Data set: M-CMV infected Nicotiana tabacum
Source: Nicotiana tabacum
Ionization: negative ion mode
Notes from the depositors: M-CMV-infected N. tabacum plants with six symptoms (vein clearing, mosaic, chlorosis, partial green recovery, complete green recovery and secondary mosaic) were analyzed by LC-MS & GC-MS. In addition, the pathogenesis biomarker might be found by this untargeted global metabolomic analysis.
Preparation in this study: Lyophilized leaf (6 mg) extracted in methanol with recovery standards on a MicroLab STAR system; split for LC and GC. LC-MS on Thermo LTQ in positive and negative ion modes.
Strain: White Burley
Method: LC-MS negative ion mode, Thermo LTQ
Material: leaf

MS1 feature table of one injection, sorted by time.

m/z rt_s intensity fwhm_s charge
352.8 368 1.7e3 6 -
388.4 368 1.6e3 5 -
902.7 368 1.3e3 7 -
910.5 368 3.8e3 13 -
853.3 368 3.3e3 6 -
900.2 368 1.7e3 4 -
278.4 368 1.3e3 14 -
355.2 368 1.2e3 3 -
945.2 368 1.1e3 6 -
232.2 368 1.1e3 14 -
211.2 368 1.0e3 4 -
667.6 369 4.8e3 6 1
792.8 369 4.5e3 6 -
860.4 369 3.4e3 6 1
852.0 369 2.9e3 6 -
337.5 369 2.4e3 3 -
396.8 369 2.3e3 5 -
595.1 369 2.0e3 4 -
839.1 369 1.5e3 3 -
98.0 369 1.3e3 3 -
233.2 369 9.5e2 4 -
214.4 369 9.3e2 5 -
577.6 369 9.1e2 3 -
191.2 369 8.8e2 5 -
664.8 369 3.6e3 7 -
635.2 369 2.3e3 3 -
738.7 369 1.9e3 5 -
587.6 369 1.8e3 6 -
505.5 369 1.6e3 6 -
957.5 369 1.5e3 16 -
336.7 369 1.5e3 5 -
420.5 369 1.4e3 9 -
300.5 369 1.3e3 2 -
341.4 369 1.1e3 7 -
209.2 369 8.5e2 8 -
934.8 370 2.9e3 4 -
836.8 370 2.0e3 4 -
887.2 370 1.9e3 9 -
451.7 370 1.7e3 5 -
933.4 370 1.4e3 8 -
609.0 370 1.4e3 6 -
928.6 370 1.4e3 7 -
351.1 370 1.3e3 7 -
654.6 370 1.1e3 4 -
945.9 370 6.3e2 3 -
926.6 370 4.7e3 12 -
859.1 370 4.0e3 5 -
846.8 370 3.2e3 8 -
637.2 370 2.6e3 8 -
764.8 370 2.1e3 7 -
474.7 370 1.6e3 5 -
890.6 370 1.5e3 3 -
984.7 370 1.4e3 18 -
235.3 370 1.0e3 10 -
85.0 371 1.7e3 6 -
824.9 371 1.4e3 7 -
886.6 371 1.3e3 6 -
690.8 371 1.2e3 6 -
197.2 371 1.2e3 15 -
864.6 371 1.1e3 6 -
900.7 371 1.1e3 4 -
350.7 371 9.6e2 2 -
961.5 371 8.1e2 3 -
86.0 371 6.7e2 7 -
860.9 371 4.1e3 16 -
804.8 371 1.7e3 7 -
323.6 371 1.5e3 5 -
596.6 371 1.4e3 9 -
801.7 371 1.3e3 8 -
535.7 371 1.1e3 5 -
201.2 371 1.1e3 11 -
452.9 371 9.9e2 5 -
369.2 371 8.4e2 4 -
677.7 371 8.4e2 5 -
652.7 372 3.9e3 7 -
356.2 372 2.4e3 2 -
634.9 372 2.2e3 2 -
767.7 372 2.0e3 8 -
415.2 372 1.9e3 6 -
688.7 372 1.7e3 4 -
983.7 372 1.6e3 11 -
734.7 372 1.5e3 5 -
829.9 372 1.5e3 5 -
228.4 372 1.5e3 6 -
811.7 372 1.4e3 6 -
156.2 372 1.0e3 11 -
431.6 372 8.5e2 5 -
589.7 372 7.6e2 5 -
859.6 372 4.4e3 7 -
400.4 372 3.8e3 5 -
713.9 372 2.5e3 5 -
851.0 372 1.6e3 7 -
182.2 372 1.6e3 34 -
857.5 372 1.6e3 2 -
670.5 372 1.4e3 12 -
494.7 372 1.4e3 8 -
867.5 372 1.2e3 5 1
188.1 372 1.1e3 7 -
643.7 372 1.1e3 4 -
964.6 372 9.5e2 7 -
387.2 372 8.1e2 3 -
891.4 372 4.4e3 9 -
803.7 372 2.5e3 9 -
390.3 372 2.2e3 4 -
381.4 372 2.1e3 3 -
624.8 372 2.0e3 4 -
772.9 372 1.8e3 3 -
889.0 372 1.7e3 3 -
177.1 372 1.7e3 8 -
429.2 372 1.7e3 5 -
221.1 372 1.5e3 15 -
865.5 372 1.5e3 4 -
392.3 372 1.4e3 3 -
785.6 372 1.0e3 4 -
553.6 372 8.5e2 6 -
674.9 373 4.2e3 3 1
861.5 373 2.4e3 7 1
643.0 373 2.4e3 2 -
668.5 373 1.9e3 5 -
365.3 373 1.9e3 2 -
703.5 373 1.8e3 3 1
699.7 373 1.2e3 6 -
701.1 373 1.2e3 6 -
840.8 373 1.2e3 6 -
741.4 373 1.2e3 3 -
921.2 373 1.0e3 4 -
678.7 373 9.2e2 4 -
810.6 373 9.1e2 3 -
707.6 373 4.1e3 4 -
813.7 373 4.0e3 4 1
869.6 373 3.7e3 2 1
327.4 373 3.7e3 3 -
684.6 373 3.6e3 3 1
843.7 373 3.0e3 3 1
821.7 373 2.8e3 7 -
845.7 373 2.3e3 6 -
862.1 373 2.2e3 8 -
888.3 373 2.2e3 4 1
326.5 373 2.2e3 2 -
349.3 373 2.0e3 3 -
730.1 373 1.9e3 2 -
839.4 373 1.7e3 7 -
391.2 373 1.7e3 3 -
907.0 373 1.5e3 2 -
849.4 373 1.4e3 6 -
985.6 373 1.4e3 4 -
393.1 373 1.3e3 8 -
538.5 373 1.3e3 5 -
250.5 373 1.2e3 5 -
456.2 373 1.2e3 3 -
958.6 373 1.2e3 12 -
482.5 373 9.9e2 4 -
963.7 373 6.1e2 6 -
399.5 373 5.5e2 4 -
892.5 374 3.2e3 5 1
887.5 374 2.0e3 3 -
806.6 374 1.9e3 3 -
954.0 374 1.4e3 2 -
651.8 374 1.4e3 2 -
648.8 374 1.1e3 3 -
507.6 374 1.1e3 7 -
973.7 374 9.8e2 3 -
689.7 374 9.8e2 5 -
828.7 374 7.5e2 4 -
904.8 374 5.2e2 2 -
781.6 374 3.0e3 12 -
627.6 374 1.6e3 3 1
595.8 374 1.6e3 3 -
702.8 374 1.5e3 4 -
768.6 374 1.3e3 2 1
462.5 374 1.2e3 2 -
758.5 374 1.2e3 3 -
491.4 374 1.1e3 5 -
956.0 374 1.1e3 4 -
315.1 374 1.1e3 9 -
235.1 374 9.8e2 3 -
983.2 374 9.5e2 6 -
598.6 374 6.1e2 4 -
230.1 374 5.4e2 21 -
908.6 375 7.9e2 5 -
725.7 375 6.1e2 4 -
789.0 375 1.4e3 2 -
953.3 375 1.0e3 2 -
959.6 375 8.7e2 2 -
175.1 376 1.6e3 7 -
251.2 376 1.5e3 4 -
384.9 376 8.2e2 5 -
228.9 376 4.0e3 9 -
242.9 377 3.3e3 6 1
104.1 377 2.6e3 30 -
362.6 377 1.0e3 6 -
507.1 377 7.6e2 4 -
370.7 377 1.6e3 6 -
356.2 377 1.2e3 6 -
378.9 377 8.4e2 7 1
209.0 377 7.0e2 24 -
418.3 377 5.9e2 5 -
316.6 377 5.7e2 6 -
590.7 377 5.2e2 3 -
168.1 378 1.3e3 35 -
188.1 378 1.0e3 10 -
416.9 378 8.6e2 5 -
428.8 378 6.1e2 6 -
376.8 378 6.0e2 4 -
484.7 378 1.4e3 5 -
440.7 378 1.1e3 6 1
272.9 378 1.1e3 6 -
498.6 378 7.4e2 4 -
195.0 378 7.0e2 19 -
670.8 378 5.1e2 3 -
364.9 378 5.1e2 3 -
326.1 378 5.1e2 3 -
334.8 379 1.7e3 5 -
286.7 379 1.3e3 8 -
362.9 379 7.3e2 4 -
470.7 379 6.6e2 4 -
392.1 379 5.7e2 2 -
250.8 379 2.1e3 8 1
384.6 379 6.0e2 3 -
456.8 379 5.6e2 2 -
886.8 380 7.2e2 5 -
416.1 380 6.6e2 2 -
270.2 380 6.3e2 10 -
436.9 380 5.7e2 7 -
264.3 380 1.3e3 9 -
231.1 380 7.4e2 21 -
414.7 380 6.3e2 6 -
388.8 380 5.9e2 6 -
266.5 380 5.1e2 2 -
399.8 381 8.9e2 4 -
178.2 381 1.5e3 13 -
282.4 381 7.1e2 9 -
364.4 381 6.7e2 4 -
386.8 382 7.1e2 7 -
176.1 382 7.0e2 21 -
418.7 382 6.3e2 4 -
330.9 382 5.5e2 5 -
203.0 382 5.4e2 13 -
399.0 382 5.1e2 3 -
111.2 382 1.8e3 3 -
267.1 382 7.5e2 10 -
206.2 382 7.1e2 7 -
247.1 383 5.5e2 16 -
191.0 384 9.4e2 37 -
239.0 384 7.4e2 24 -
212.1 384 8.0e2 23 -
350.9 384 5.1e2 9 -
144.1 385 2.5e3 22 -
244.9 385 6.6e2 28 -
236.2 385 6.4e2 6 -
220.2 385 6.2e2 18 -
394.9 385 5.2e2 13 -
206.9 386 1.5e3 19 -
252.4 386 5.3e2 5 -
388.9 387 5.8e2 8 -
316.7 387 5.4e2 10 -
192.2 387 7.4e2 14 -
266.9 389 6.7e2 17 -
236.7 389 1.3e3 23 -
251.0 389 9.7e2 2 -
111.1 390 1.7e3 5 -
162.0 390 1.4e3 40 -
90.3 392 2.5e3 18 -
192.9 393 1.5e3 20 -
96.2 393 2.0e3 29 -
210.1 393 6.4e2 28 -
82.6 394 1.3e3 3 -
250.2 394 9.1e2 16 -
222.1 395 8.9e2 22 -
160.2 396 1.2e3 20 -
88.4 399 3.6e3 18 -
82.5 400 7.5e2 5 -
178.3 404 1.1e3 3 -
250.8 406 5.1e2 4 -
178.3 417 9.6e2 16 -
96.2 417 1.6e3 5 -
236.4 423 5.2e2 9 -
96.2 426 1.3e3 24 -
317.4 430 5.4e2 9 -
178.3 441 1.1e3 10 -
